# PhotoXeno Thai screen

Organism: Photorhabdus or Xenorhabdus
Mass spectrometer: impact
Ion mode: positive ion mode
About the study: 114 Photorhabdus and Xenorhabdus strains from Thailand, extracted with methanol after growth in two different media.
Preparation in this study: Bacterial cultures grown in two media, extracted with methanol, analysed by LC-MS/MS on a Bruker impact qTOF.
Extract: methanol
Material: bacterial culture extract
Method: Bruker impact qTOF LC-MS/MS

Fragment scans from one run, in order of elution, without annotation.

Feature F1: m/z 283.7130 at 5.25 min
strong (>30%): 220.0882
medium (5-30%): 235.1115 221.0918 205.1007 204.0915 203.0854 193.0978 192.0930 191.0863 166.0864

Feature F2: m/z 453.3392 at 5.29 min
strong (>30%): 340.2595 339.7583 339.2574 227.1752 213.1594 142.0851 114.0903 112.0860 100.1112
medium (5-30%): 225.1704

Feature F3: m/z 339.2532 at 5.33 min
strong (>30%): 227.1757 142.0858 128.1063 114.0905 112.0861 100.1110
medium (5-30%): 326.2440 225.1710 213.1597 156.1015

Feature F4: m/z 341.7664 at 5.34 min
strong (>30%): 340.2594 227.1756 142.0857 128.1063 114.0904 112.0861 100.1110
medium (5-30%): 225.1710 213.1597 156.1015

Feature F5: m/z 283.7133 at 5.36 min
strong (>30%): 220.0884 192.0928
medium (5-30%): 235.1117 221.0920 205.1013 204.0929 203.0854 193.0976 191.0858 183.0761

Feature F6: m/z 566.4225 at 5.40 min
strong (>30%): 314.1149 188.1095 142.0868 129.1015
medium (5-30%): 534.4097 533.9048 485.8757 339.2577 256.0978 134.0272

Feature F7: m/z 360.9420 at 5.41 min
strong (>30%): 177.1124 155.0989 133.0854 124.0802 102.0664
medium (5-30%): 360.9470 221.1386 199.1257 146.0934 142.0863

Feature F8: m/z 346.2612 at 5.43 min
strong (>30%): 340.2592 156.1016 142.0858 128.1063 114.0906 112.0862 100.1110
medium (5-30%): 227.1760 225.1708 213.1597

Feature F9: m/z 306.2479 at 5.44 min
strong (>30%): 258.2287 156.1017 128.1064 100.1110
medium (5-30%): 259.2315 241.1967 199.1804 139.0869 114.0909 110.0706

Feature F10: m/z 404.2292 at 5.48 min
strong (>30%): 177.1117 166.0902 144.0766 133.0852
medium (5-30%): 287.0324 253.0442 210.1167 188.1046 122.0642 99.0427

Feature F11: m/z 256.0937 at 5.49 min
strong (>30%): 253.1720 165.1381 155.0827 152.1073 135.0914 126.0902 123.0897 110.0691 109.0743 95.0846

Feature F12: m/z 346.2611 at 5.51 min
strong (>30%): 340.2594 227.1756 156.1015 142.0857 128.1063 114.0905 112.0861 100.1110
medium (5-30%): 225.1708 213.1597

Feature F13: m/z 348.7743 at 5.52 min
strong (>30%): 340.2592 227.1755 156.1014 142.0856 128.1062 114.0904 112.0860 100.1109
medium (5-30%): 225.1708 213.1596

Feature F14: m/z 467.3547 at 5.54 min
strong (>30%): 348.7789 346.7680 346.2673 340.2606 156.1021 142.0857 133.0844 129.1029 114.0901 100.1107

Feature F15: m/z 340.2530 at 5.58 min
strong (>30%): 142.0856 128.1062 120.0800 114.0905 100.1109
medium (5-30%): 162.0909 156.1018 150.0576 112.0860 104.0524

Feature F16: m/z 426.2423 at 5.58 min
strong (>30%): 406.2938 405.9597 395.9552 177.1128 166.0900 144.0769 133.0852 129.1016
medium (5-30%): 412.2979 188.1032

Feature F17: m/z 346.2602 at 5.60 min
strong (>30%): 340.2595 227.1755 156.1014 142.0857 128.1063 114.0905 112.0860 100.1110
medium (5-30%): 239.1866 210.1488

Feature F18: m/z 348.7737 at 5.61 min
strong (>30%): 340.2591 227.1755 156.1014 142.0856 128.1062 114.0904 112.0860 100.1109
medium (5-30%): 239.1864 210.1485

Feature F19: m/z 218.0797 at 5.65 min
strong (>30%): 191.0851 109.0999 107.0836 95.0839
medium (5-30%): 192.0923 152.1063 129.1024 124.1112 110.0592 105.0695

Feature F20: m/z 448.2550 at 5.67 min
strong (>30%): 188.1040 177.1122 166.0894 144.0765 133.0853
medium (5-30%): 439.2523 232.1288 221.1395 210.1163 142.0850

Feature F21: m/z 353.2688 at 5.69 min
strong (>30%): 156.1014 128.1063 112.0861 100.1109
medium (5-30%): 340.2594 241.1911 239.1866 227.1757 142.0858 114.0905

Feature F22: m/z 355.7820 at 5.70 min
strong (>30%): 156.1014 128.1063 112.0860 100.1109
medium (5-30%): 354.2749 340.2592 239.1866 227.1755 142.0857 114.0905

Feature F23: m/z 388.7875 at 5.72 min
strong (>30%): 326.2437 276.7097 142.0857 114.0905 112.0861
medium (5-30%): 333.2517 225.1709 220.1676 213.1597 196.1330

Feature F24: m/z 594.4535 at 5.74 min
strong (>30%): 309.1784
medium (5-30%): 310.1816 196.0940 133.0845
weak (<5%): 388.7925 326.2439 142.0855 132.1008 128.1068 112.0859

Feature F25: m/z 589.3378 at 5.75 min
strong (>30%): 177.1126 133.0851
medium (5-30%): 589.3436 388.7907 376.2948 309.1780 287.1484 283.1744 239.1494 132.1017

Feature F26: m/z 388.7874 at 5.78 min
strong (>30%): 326.2437 276.7097 220.1676 142.0856 114.0904 112.0860
medium (5-30%): 340.2595 333.2519 225.1708 213.1596

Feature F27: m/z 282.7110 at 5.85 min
strong (>30%): 220.0884 129.1017 128.1062
medium (5-30%): 221.0919 205.1013 192.0936 156.1013 132.1012 116.0698 104.0519

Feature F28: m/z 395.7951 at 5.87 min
strong (>30%): 340.2592 326.2435 283.7174 227.1753 225.1707 156.1014 142.0856 114.0904 112.0859 100.1109

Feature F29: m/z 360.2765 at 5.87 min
strong (>30%): 156.1014 128.1062 100.1109
medium (5-30%): 354.2747 241.1909 239.1864 227.1756 224.1643 199.1801 112.0861

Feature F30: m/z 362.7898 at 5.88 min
strong (>30%): 156.1014 128.1063 100.1109
medium (5-30%): 354.2750 241.1912 239.1865 227.1757 224.1645 199.1806 112.0860

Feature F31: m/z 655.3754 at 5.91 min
strong (>30%): 177.1120 133.0854
medium (5-30%): 554.9315 406.2977 283.1750 243.1237 239.1482 221.1382 155.0700 131.0694

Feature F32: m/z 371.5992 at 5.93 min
strong (>30%): 364.2866 129.1016
medium (5-30%): 365.2873 364.9530 358.9455 312.2894 295.2266 294.8924 289.2169 257.1971

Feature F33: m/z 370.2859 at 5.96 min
strong (>30%): 370.2901
medium (5-30%): 364.9536 364.2866 294.8924 129.1015
weak (<5%): 365.2880 358.9453 312.2895 295.2264 257.1972

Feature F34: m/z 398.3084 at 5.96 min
strong (>30%): 340.2595 326.2437 213.1596 142.0857 114.0904 100.1109
medium (5-30%): 283.7176 227.1755 185.1647 112.0860

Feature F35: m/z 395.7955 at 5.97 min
strong (>30%): 340.2596 326.2437 283.7176 213.1597 142.0857 114.0905 112.0861 100.1110
medium (5-30%): 227.1757 185.1648

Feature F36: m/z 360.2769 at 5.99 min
strong (>30%): 156.1014 128.1064 100.1110
medium (5-30%): 354.2750 258.2287 241.1919 239.1867 142.0857 114.0905 112.0861

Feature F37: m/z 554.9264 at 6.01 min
strong (>30%): 554.9311
medium (5-30%): 548.4243 547.9254 395.7988 188.1035 177.1119 166.0905 144.0769 133.0856 129.1018

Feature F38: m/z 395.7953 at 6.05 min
strong (>30%): 340.2596 326.2438 276.7098 142.0857 114.0904 112.0860
medium (5-30%): 239.1866 227.1754 220.1675 213.1597

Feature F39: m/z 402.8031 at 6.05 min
strong (>30%): 340.2593 290.7253 227.1754 156.1014 142.0857 112.0860 100.1109
medium (5-30%): 347.2673 225.1708 128.1063

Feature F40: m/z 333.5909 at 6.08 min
strong (>30%): 328.2539 327.9204 321.9160 260.1967 171.1490 147.1122 129.1015
medium (5-30%): 321.7370 213.1599 199.1441

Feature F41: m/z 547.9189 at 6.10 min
strong (>30%): 547.9235
medium (5-30%): 545.6213 405.8216 405.3193 403.3094 326.2429 177.1124 133.0853 129.1019 100.1114

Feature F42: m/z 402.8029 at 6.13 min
strong (>30%): 347.2675 340.2594 326.2437 290.7253 156.1014 142.0857 128.1063 114.0904 112.0860 100.1109

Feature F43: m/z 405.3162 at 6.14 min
strong (>30%): 347.2674 340.2593 326.2436 227.1754 156.1014 142.0857 128.1063 114.0904 112.0860 100.1109

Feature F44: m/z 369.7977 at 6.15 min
strong (>30%): 156.1015 128.1064 100.1110
medium (5-30%): 369.8018 368.2911 354.2753 258.2289 241.1922 199.1805 112.0859

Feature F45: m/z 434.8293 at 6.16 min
strong (>30%): 434.8337
medium (5-30%): 426.3283 425.8287 310.2742 275.2078 257.1972 147.1120 129.1016
weak (<5%): 403.3022 326.2433

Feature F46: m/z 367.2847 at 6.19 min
strong (>30%): 156.1016 128.1063 100.1110
medium (5-30%): 354.2752 258.2290 241.1921 227.1752 199.1804 101.1140
weak (<5%): 112.0860

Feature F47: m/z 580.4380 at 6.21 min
strong (>30%): 327.2471 326.2439 213.1596
medium (5-30%): 440.3304 439.3281 427.8273 196.1330 185.1646 142.0858 133.0851

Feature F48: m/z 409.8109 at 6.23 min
strong (>30%): 354.2751 340.2592 156.1014 128.1064 100.1109
medium (5-30%): 297.7332 234.1834 225.1707 142.0856 112.0861

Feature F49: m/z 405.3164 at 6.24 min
strong (>30%): 354.2750 340.2593 326.2437 227.1753 156.1014 142.0857 128.1064 114.0904 112.0860 100.1109

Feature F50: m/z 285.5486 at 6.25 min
strong (>30%): 129.1016
medium (5-30%): 275.2076 259.1945 257.1972 243.1817 147.1129 130.0858 109.1000 101.1063 95.0844

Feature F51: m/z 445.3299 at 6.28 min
strong (>30%): 389.7939 340.2592 333.2520 326.2439 276.7096 225.1707 142.0858 114.0905
medium (5-30%): 213.1595 112.0859

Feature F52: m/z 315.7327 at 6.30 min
strong (>30%): 129.1019
medium (5-30%): 314.1682 295.0896 267.0948 257.1964 238.1405 219.0912 115.0855 109.1004 95.0836

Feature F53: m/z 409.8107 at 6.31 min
strong (>30%): 354.2750 340.2592 156.1013 142.0857 100.1109
medium (5-30%): 297.7332 227.1753 128.1063 114.0904 112.0860

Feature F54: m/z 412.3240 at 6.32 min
strong (>30%): 354.2750 340.2592 156.1013 142.0856 128.1062 100.1109
medium (5-30%): 227.1754 213.1596 114.0904 112.0860

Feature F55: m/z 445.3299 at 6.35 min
strong (>30%): 389.7933 340.2591 333.2520 326.2434 276.7094 227.1757 213.1596 142.0858 114.0904 100.1110

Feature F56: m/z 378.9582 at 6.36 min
strong (>30%): 376.8095 100.1108
medium (5-30%): 378.9618 377.3111 368.2911 241.1913 213.1960 156.1014 128.1064 101.1148

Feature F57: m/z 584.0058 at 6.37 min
strong (>30%): 177.1117 133.0851
medium (5-30%): 584.0118 428.8340 409.8171 374.2912 371.2281 326.2434 303.1001 221.1375

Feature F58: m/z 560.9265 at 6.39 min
strong (>30%): 560.9309 421.8246 409.8135 354.2765 340.2588 326.2428 133.0855
medium (5-30%): 428.8351 422.3258 410.3185

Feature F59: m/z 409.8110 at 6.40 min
strong (>30%): 354.2750 340.2593 290.7252 156.1014 142.0857 128.1063 112.0860 100.1109
medium (5-30%): 326.2436 227.1753

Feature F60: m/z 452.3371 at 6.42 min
strong (>30%): 396.8016 340.2594 326.2438 142.0858 100.1110
medium (5-30%): 283.7177 227.1754 225.1708 114.0905 112.0861

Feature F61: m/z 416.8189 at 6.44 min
strong (>30%): 100.1109
medium (5-30%): 361.2826 354.2749 304.7409 241.1908 227.1754 156.1013 142.0856 128.1062 112.0860

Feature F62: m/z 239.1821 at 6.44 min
strong (>30%): 130.0854 129.1012 120.0434
medium (5-30%): 147.1112 139.0860 109.0998 109.0743 96.0797 95.0843 95.0476

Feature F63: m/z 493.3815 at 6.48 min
strong (>30%): 133.0855 124.0800 102.0663
medium (5-30%): 177.1120 156.1016 155.0980 142.0863 129.1015 114.0903 100.1107

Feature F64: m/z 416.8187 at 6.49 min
strong (>30%): 156.1013 128.1062 100.1109
medium (5-30%): 361.2831 354.2750 340.2592 297.7334 239.1867 224.1642 112.0859

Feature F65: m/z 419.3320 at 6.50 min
strong (>30%): 156.1013 128.1063 100.1109
medium (5-30%): 361.2829 354.2747 340.2592 297.7331 239.1864 224.1642 112.0860

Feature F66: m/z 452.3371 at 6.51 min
strong (>30%): 396.8015 340.2592 326.2436 276.7097 142.0857 114.0904 112.0861 100.1110
medium (5-30%): 227.1753 213.1598

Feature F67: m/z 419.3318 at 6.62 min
strong (>30%): 340.2593 156.1014 142.0856 128.1063 100.1109
medium (5-30%): 354.2750 227.1754 199.1805 114.0905 112.0860

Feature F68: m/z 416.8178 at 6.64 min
strong (>30%): 340.2592 156.1013 142.0858 128.1063 112.0861 100.1109
medium (5-30%): 361.2828 354.2749 297.7330 239.1866

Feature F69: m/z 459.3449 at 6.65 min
strong (>30%): 403.8093 354.2748 347.2673 340.2593 326.2436 227.1753 156.1013 142.0856 112.0860 100.1109

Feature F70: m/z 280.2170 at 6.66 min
strong (>30%): 220.0882
medium (5-30%): 263.1067 235.1116 221.0919 205.1009 203.0858 192.0937 129.1017 126.0907 95.0845

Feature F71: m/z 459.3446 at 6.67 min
strong (>30%): 403.8093 340.2593 326.2437 227.1754 142.0856 100.1109
medium (5-30%): 354.2747 347.2672 283.7174 112.0861

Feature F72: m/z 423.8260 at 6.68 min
strong (>30%): 156.1014 100.1110
medium (5-30%): 410.2971 368.2906 354.2749 304.7409 241.1912 224.1643 128.1063 112.0860

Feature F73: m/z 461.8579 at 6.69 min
strong (>30%): 403.8094 340.2595 326.2437 283.7175 227.1754 142.0857 100.1109
medium (5-30%): 213.1598 114.0905 112.0861

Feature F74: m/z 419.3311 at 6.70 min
strong (>30%): 405.9596 156.1012 128.1063 100.1109
medium (5-30%): 368.2906 354.2748 340.2592 241.1912 142.0856 112.0860

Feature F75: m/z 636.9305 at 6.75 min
strong (>30%): 615.4420 614.9420 370.7870 232.1299 210.1162 188.1029 177.1127 166.0899 144.0762 133.0852

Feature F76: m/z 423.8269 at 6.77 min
strong (>30%): 354.2753 156.1015 128.1063 100.1110
medium (5-30%): 368.2907 304.7413 241.1913 239.1867 224.1646 112.0860

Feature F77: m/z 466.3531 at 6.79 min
strong (>30%): 410.8174 354.2752 340.2594 156.1014 142.0858 100.1109
medium (5-30%): 290.7255 227.1754 225.1707 112.0861

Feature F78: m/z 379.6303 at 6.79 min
strong (>30%): 376.7789 374.2963 373.9650 369.2654 368.9312 363.2560 129.1020
medium (5-30%): 335.9095 294.8922 257.1969

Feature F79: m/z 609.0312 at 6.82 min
strong (>30%): 449.3521 448.8495 340.2597
medium (5-30%): 466.8574 466.3570 449.8521 354.2769 326.2444 177.1122 133.0853

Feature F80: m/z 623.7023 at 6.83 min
strong (>30%): 448.8497 221.1389 199.1254 177.1123 155.0978 133.0855 124.0804
medium (5-30%): 466.3566 449.3519 102.0665

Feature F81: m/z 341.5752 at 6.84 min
strong (>30%): 326.2446 129.1015
medium (5-30%): 337.2632 326.2138 276.7103 275.2081 251.1743 220.1673 130.0853 95.0846

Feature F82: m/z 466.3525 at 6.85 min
strong (>30%): 410.8174 354.2752 347.2674 340.2593 326.2440 227.1755 156.1014 142.0856 112.0861 100.1110

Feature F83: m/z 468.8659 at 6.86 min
strong (>30%): 410.8174 354.2752 347.2673 340.2594 326.2437 227.1754 156.1014 142.0858 100.1109
medium (5-30%): 112.0860

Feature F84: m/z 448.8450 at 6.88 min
strong (>30%): 448.8490 100.1109
medium (5-30%): 440.3452 439.8435 354.2744 340.2597 257.1969 156.1013 129.1017 128.1065

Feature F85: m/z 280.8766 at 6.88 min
strong (>30%): 220.0883 129.1018
medium (5-30%): 263.1067 257.1976 235.1120 221.0917 205.1015 192.0933 120.0799 95.0845

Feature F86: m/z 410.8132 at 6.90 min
strong (>30%): 156.1004 129.1016 100.1112
medium (5-30%): 401.7742 375.2964 340.2603 142.0874 128.1059 124.0791 114.0903

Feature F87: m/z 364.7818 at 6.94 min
strong (>30%): 364.7864 356.7748 356.2735 129.1017
medium (5-30%): 347.2678 298.2740 275.2081 195.1494 147.1124 130.0857

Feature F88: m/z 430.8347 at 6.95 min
strong (>30%): 156.1014 100.1110
medium (5-30%): 418.9689 414.2971 375.2990 368.2908 354.2753 311.7486 128.1064 112.0862

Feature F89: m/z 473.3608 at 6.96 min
strong (>30%): 354.2753 340.2594 156.1014 100.1109
medium (5-30%): 417.8250 361.2831 297.7330 142.0857 128.1062 112.0860

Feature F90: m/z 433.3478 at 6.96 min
strong (>30%): 156.1015 100.1110
medium (5-30%): 419.3034 418.9689 368.2907 354.2749 241.1909 129.1024 128.1062 101.1143

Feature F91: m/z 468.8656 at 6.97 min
strong (>30%): 354.2752 340.2592 156.1015 142.0856 100.1110
medium (5-30%): 417.8253 326.2436 227.1752 128.1062 112.0860

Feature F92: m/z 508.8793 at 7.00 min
strong (>30%): 453.3439 354.2752 340.2592 326.2442 213.1597 142.0862 100.1109
medium (5-30%): 341.2626 327.2469 227.1756

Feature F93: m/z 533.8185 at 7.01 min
strong (>30%): 411.2970 298.2126 221.1382 177.1124 155.0984 146.0934 133.0855 124.0802 102.0664
medium (5-30%): 199.1249

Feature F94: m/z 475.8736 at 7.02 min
strong (>30%): 417.8251 354.2751 340.2593 156.1015 142.0858 100.1109
medium (5-30%): 290.7255 227.1753 128.1062 112.0860

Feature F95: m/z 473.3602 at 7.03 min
strong (>30%): 417.8250 354.2750 340.2593 156.1014 142.0857 100.1109
medium (5-30%): 368.2906 290.7254 227.1753 112.0859

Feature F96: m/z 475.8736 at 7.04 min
strong (>30%): 417.8252 354.2749 340.2593 156.1015 142.0856 100.1109
medium (5-30%): 290.7252 227.1752 128.1063 112.0860

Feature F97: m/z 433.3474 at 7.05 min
strong (>30%): 354.2752 156.1014 128.1062 100.1109
medium (5-30%): 433.3512 385.3282 355.2778 283.2013 227.1754 199.1802

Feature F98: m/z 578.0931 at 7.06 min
strong (>30%): 221.1382 177.1123 155.0985 146.0929 133.0853 124.0799 102.0663
medium (5-30%): 265.1650 199.1254 168.1065

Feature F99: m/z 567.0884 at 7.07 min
strong (>30%): 221.1374 177.1120 155.0986 146.0935 133.0854 124.0797 102.0663
medium (5-30%): 265.1638 199.1249 168.1067

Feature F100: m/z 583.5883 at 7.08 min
strong (>30%): 221.1380 177.1120 155.0984 146.0934 133.0850 124.0801 102.0661
medium (5-30%): 581.9551 275.2075 199.1251
